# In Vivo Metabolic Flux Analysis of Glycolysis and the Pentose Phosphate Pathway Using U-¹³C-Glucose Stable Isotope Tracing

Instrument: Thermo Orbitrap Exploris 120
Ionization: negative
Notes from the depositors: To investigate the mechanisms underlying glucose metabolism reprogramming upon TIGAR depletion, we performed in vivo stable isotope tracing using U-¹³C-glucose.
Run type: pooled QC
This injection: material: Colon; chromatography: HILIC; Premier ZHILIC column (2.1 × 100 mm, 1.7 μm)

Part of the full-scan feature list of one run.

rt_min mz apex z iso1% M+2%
5.73 429.8067 8.4e4 - - -
5.73 424.9657 7.5e4 - - -
5.73 934.9293 6.9e4 - - -
5.73 797.6670 6.1e4 1 56 46
5.73 896.6411 5.9e4 - - -
5.73 554.7789 5.9e4 - - -
5.73 895.6444 5.7e4 - - -
5.73 894.6464 5.4e4 - - -
5.73 642.7725 5.3e4 - - -
5.73 566.7794 5.3e4 - - -
5.73 664.7554 5.2e4 - - -
5.73 700.6874 5.2e4 - - -
5.73 578.8616 5.2e4 - - -
5.73 452.8009 4.7e4 - - -
5.73 762.7313 4.4e4 - - -
5.73 603.7098 4.1e4 - - -
5.73 652.7546 3.7e4 - - -
5.73 860.7076 3.6e4 - - -
5.73 444.9526 3.2e4 - - -
5.73 595.3206 3.2e4 - - -
5.73 488.8767 3.0e5 - - -
5.73 963.9869 2.2e5 1 34 -
5.73 509.9871 2.0e5 - - -
5.73 586.8533 1.6e5 - - -
5.73 520.1068 1.4e5 - - -
5.73 733.0979 1.4e5 1 31 -
5.73 486.0414 1.3e5 - - -
5.73 865.0114 8.2e4 - - -
5.73 866.0105 8.1e4 - - -
5.73 672.8895 4.7e4 - - -
5.73 768.0341 4.5e4 - - -
5.73 546.7920 4.3e4 - - -
5.73 450.8379 3.6e4 - - -
5.74 763.1906 2.4e5 1 29 -
5.74 809.0924 1.8e5 - - -
5.74 749.0722 1.6e5 - - -
5.74 914.1286 1.5e5 - - -
5.74 591.1772 1.3e5 - - -
5.74 907.0692 9.8e4 - - -
5.74 656.0413 8.0e4 - - -
5.74 831.0743 7.6e4 - - -
5.74 896.8261 6.1e4 - - -
5.74 929.0474 5.6e4 - - -
5.74 767.0342 5.6e4 - - -
5.74 670.0564 3.2e4 - - -
5.75 776.8695 2.6e5 1 51 -
5.75 645.9204 1.3e5 - - -
5.75 717.1177 1.1e5 - - -
5.75 743.8972 1.1e5 - - -
5.75 815.0932 9.3e4 - - -
5.75 665.2138 8.4e4 - - -
5.75 521.9827 5.2e4 - - -
5.76 1007.9451 3.3e5 1 57 -
5.76 561.9541 3.1e5 - - -
5.76 408.0113 3.0e5 - - -
5.76 643.9550 3.0e5 - - -
5.76 875.0311 2.9e5 - - -
5.76 429.0300 2.8e5 1 31 -
5.76 621.9739 2.8e5 - - -
5.76 481.9420 2.5e5 - - -
5.76 775.8719 2.4e5 - - -
5.76 908.9687 2.1e5 - - -
5.76 1006.9470 1.9e5 - - -
5.76 448.0035 1.8e5 - - -
5.76 873.8477 1.6e5 1 43 50
5.76 741.9290 1.0e5 - - -
5.76 891.0052 1.0e5 - - -
5.76 547.9448 8.7e4 - - -
5.76 463.9786 7.6e4 - - -
5.76 508.0124 2.5e5 - - -
5.76 755.0741 2.1e5 - - -
5.76 659.9300 2.0e5 - - -
5.76 663.0242 1.5e5 - - -
5.76 719.9461 1.5e5 - - -
5.76 973.0021 1.5e5 - - -
5.76 525.9481 8.4e4 - - -
5.77 571.0651 3.5e5 - - -
5.77 817.9180 3.0e5 1 52 -
5.77 806.9945 2.9e5 - - -
5.77 700.9798 1.6e5 - - -
5.77 816.9208 1.6e5 - - -
5.77 564.5437 1.3e5 - - -
5.77 718.9447 9.8e4 - - -
5.77 720.9405 9.6e4 - - -
5.78 791.9519 2.8e5 1 35 -
5.78 587.0297 2.3e5 - - -
5.78 727.0983 1.9e5 - - -
5.78 485.1004 1.5e5 - - -
5.78 735.0355 1.0e5 - - -
5.79 664.9735 3.2e5 - - -
5.79 848.0940 2.9e5 - - -
5.79 987.1187 2.2e5 - - -
5.79 798.0638 2.2e5 - - -
5.79 930.9778 1.9e5 - - -
5.79 776.0831 1.5e5 - - -
5.79 452.0476 3.6e5 - - -
5.79 483.0301 2.3e5 - - -
5.79 828.0534 1.9e5 - - -
5.79 617.0162 1.8e5 - - -
5.79 752.0569 1.6e5 - - -
